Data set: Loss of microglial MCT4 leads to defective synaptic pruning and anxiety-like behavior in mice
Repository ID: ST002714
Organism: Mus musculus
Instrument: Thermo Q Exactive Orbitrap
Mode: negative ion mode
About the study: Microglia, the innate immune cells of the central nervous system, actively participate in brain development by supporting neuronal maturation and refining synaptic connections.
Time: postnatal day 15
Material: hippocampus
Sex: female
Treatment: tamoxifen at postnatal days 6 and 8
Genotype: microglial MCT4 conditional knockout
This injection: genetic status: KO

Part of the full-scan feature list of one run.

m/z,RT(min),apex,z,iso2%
215.068,3.61,9.0e3,-,-
152.045,3.61,8.9e3,-,-
188.020,3.61,8.0e3,-,-
241.084,3.61,7.6e3,-,-
148.070,3.61,7.5e3,-,-
174.030,3.61,7.2e3,-,-
117.044,3.61,7.2e3,-,-
174.066,3.61,7.1e3,-,-
126.029,3.61,7.0e3,-,-
195.067,3.61,6.9e3,-,-
241.108,3.61,5.5e3,-,-
368.265,3.61,6.1e4,-,-
343.170,3.61,3.4e4,-,-
276.029,3.61,3.3e4,-,-
135.066,3.61,2.7e4,-,-
279.111,3.61,5.4e3,-,-
677.549,3.62,6.0e4,1,-
121.028,3.62,5.4e4,-,-
174.077,3.62,2.6e4,-,-
165.040,3.62,2.0e4,-,-
118.917,3.62,1.6e4,-,-
187.073,3.62,1.6e4,-,-
680.549,3.62,1.2e4,-,-
191.093,3.62,6.4e3,-,-
403.288,3.62,5.7e3,-,-
128.011,3.63,3.0e4,-,-
160.062,3.63,2.6e4,-,-
140.024,3.63,2.5e4,-,-
237.089,3.63,2.3e4,-,-
131.043,3.63,2.1e4,-,-
158.054,3.63,1.3e4,-,-
279.029,3.63,1.2e4,-,-
210.041,3.63,9.7e3,-,-
223.037,3.63,9.4e3,-,-
792.531,3.63,9.3e3,-,-
228.088,3.63,9.2e3,-,-
191.056,3.63,8.8e3,-,-
226.073,3.63,8.7e3,-,-
156.019,3.63,8.4e3,-,-
224.057,3.63,7.6e3,-,-
235.073,3.63,7.6e3,-,-
116.971,3.63,7.5e3,-,-
215.104,3.63,7.3e3,-,-
767.515,3.63,7.1e3,-,-
250.084,3.63,6.5e3,-,-
193.072,3.63,6.2e3,-,-
187.097,3.63,5.9e3,-,-
135.055,3.64,9.2e3,-,-
170.010,3.64,7.3e3,-,-
248.034,3.65,9.3e3,-,-
136.862,3.65,8.6e3,-,-
755.526,3.65,7.5e3,-,-
143.106,3.65,6.0e3,-,-
654.461,3.65,5.6e3,-,-
768.545,3.65,5.6e3,-,-
121.028,3.65,5.8e4,-,-
222.078,3.65,6.8e3,-,-
149.082,3.68,4.4e3,-,-
106.043,3.69,2.9e4,-,-
84.027,3.69,2.2e4,-,-
92.032,3.69,8.4e3,-,-
106.045,3.69,6.5e3,-,-
109.998,3.69,5.9e3,-,-
158.870,3.70,1.4e4,-,-
160.867,3.70,1.1e4,-,-
98.023,3.73,6.4e4,-,-
130.930,3.73,3.3e4,-,-
387.293,3.73,1.3e4,-,-
393.296,3.73,1.0e4,-,-
173.044,3.74,9.2e4,-,-
143.070,3.74,8.8e4,-,-
341.174,3.74,8.4e4,1,-
201.076,3.74,8.2e4,-,-
473.384,3.74,7.8e4,1,-
467.286,3.74,7.7e4,1,-
774.544,3.74,7.7e4,1,-
746.513,3.74,5.9e4,1,-
790.532,3.74,5.7e4,-,-
187.060,3.74,5.3e4,-,-
248.080,3.74,5.2e4,2,-
750.543,3.74,4.8e4,1,-
593.372,3.74,4.6e4,1,-
97.064,3.74,4.3e4,-,-
617.482,3.74,3.8e4,1,-
365.164,3.74,3.7e4,-,-
180.033,3.74,3.5e4,-,-
443.242,3.74,3.4e4,-,-
99.044,3.74,3.1e4,-,-
425.185,3.74,3.1e4,-,-
112.998,3.74,2.8e4,-,-
114.018,3.74,2.6e4,-,-
461.349,3.74,2.5e4,-,-
253.217,3.74,2.5e4,-,-
111.007,3.74,2.5e4,-,-
418.343,3.74,2.2e4,-,-
611.383,3.74,2.1e4,-,-
239.092,3.74,2.0e4,-,-
241.217,3.74,1.8e4,-,-
161.099,3.74,1.7e4,-,-
139.075,3.74,1.7e4,-,-
279.233,3.74,1.6e4,-,-
154.050,3.74,1.6e4,-,-
407.265,3.74,1.6e4,-,-
716.521,3.74,1.6e4,-,-
547.422,3.74,1.5e4,-,-
237.098,3.74,1.5e4,-,-
641.570,3.74,1.5e4,-,-
451.325,3.74,1.3e4,-,-
371.137,3.74,1.2e4,-,-
297.243,3.74,1.2e4,-,-
588.341,3.74,1.1e4,-,-
300.099,3.74,9.3e3,-,-
245.103,3.74,9.5e4,-,-
722.513,3.74,9.3e4,1,13
748.528,3.74,9.2e4,1,-
101.023,3.74,7.2e4,-,-
818.590,3.74,6.5e4,1,-
207.105,3.74,6.4e4,-,-
816.531,3.74,6.0e4,1,-
200.985,3.74,5.5e4,-,-
273.098,3.74,4.7e4,-,-
844.607,3.74,4.5e4,-,-
173.056,3.74,4.4e4,-,-
273.134,3.74,4.4e4,-,-
257.103,3.74,4.2e4,-,-
834.529,3.74,4.1e4,1,-
213.076,3.74,4.0e4,-,-
227.092,3.74,3.9e4,-,-
231.123,3.74,3.5e4,-,-
241.011,3.74,3.5e4,-,-
772.529,3.74,3.1e4,1,-
842.542,3.74,3.1e4,-,-
185.081,3.74,3.0e4,-,-
838.535,3.74,3.0e4,1,-
289.129,3.74,2.9e4,-,-
125.059,3.74,2.9e4,-,-
102.018,3.74,2.9e4,-,-
738.508,3.74,2.8e4,-,-
241.108,3.74,2.8e4,-,-
271.118,3.74,2.8e4,-,-
222.120,3.74,2.8e4,-,-
112.014,3.74,2.8e4,-,-
229.071,3.74,2.8e4,-,-
760.490,3.74,2.8e4,-,-
243.087,3.74,2.7e4,-,-
403.324,3.74,2.7e4,-,-
287.113,3.74,2.5e4,-,-
317.124,3.74,2.4e4,-,-
315.145,3.74,2.4e4,-,-
742.538,3.74,2.2e4,-,-
169.086,3.74,2.2e4,-,-
275.113,3.74,2.2e4,-,-
261.098,3.74,1.9e4,-,-
215.055,3.74,1.9e4,-,-
768.513,3.74,1.9e4,-,-
233.102,3.74,1.8e4,-,-
882.528,3.74,1.8e4,-,-
259.082,3.74,1.8e4,-,-
299.113,3.74,1.8e4,-,-
329.160,3.74,1.8e4,-,-
199.060,3.74,1.7e4,-,-
247.118,3.74,1.7e4,-,-
155.070,3.74,1.7e4,-,-
345.155,3.74,1.6e4,-,-
285.098,3.74,1.6e4,-,-
271.082,3.74,1.6e4,-,-
844.547,3.74,1.5e4,-,-
146.027,3.74,1.4e4,-,-
227.056,3.74,1.4e4,-,-
303.108,3.74,1.4e4,-,-
247.082,3.74,1.3e4,-,-
301.093,3.74,1.3e4,-,-
245.066,3.74,1.3e4,-,-
113.059,3.74,1.3e4,-,-
313.165,3.74,1.3e4,-,-
269.248,3.74,1.2e4,-,-
197.081,3.74,1.2e4,-,-
343.139,3.74,1.2e4,-,-
373.186,3.74,1.2e4,-,-
144.065,3.74,1.1e4,-,-
403.197,3.74,1.1e4,-,-
227.068,3.74,1.1e4,-,-
327.145,3.74,9.4e3,-,-
687.578,3.75,5.9e4,1,-
850.559,3.75,5.7e4,1,-
852.575,3.75,5.5e4,1,-
764.546,3.75,4.9e4,1,-
242.985,3.75,4.5e4,-,-
802.560,3.75,4.0e4,1,-
890.590,3.75,3.8e4,1,-
229.108,3.75,3.8e4,-,-
449.294,3.75,3.5e4,-,-
131.070,3.75,2.5e4,-,-
301.129,3.75,2.4e4,-,-
579.357,3.75,2.3e4,-,-
419.151,3.75,2.0e4,-,-
285.134,3.75,1.9e4,-,-
331.140,3.75,1.9e4,-,-
359.171,3.75,1.8e4,-,-
273.171,3.75,1.8e4,-,-
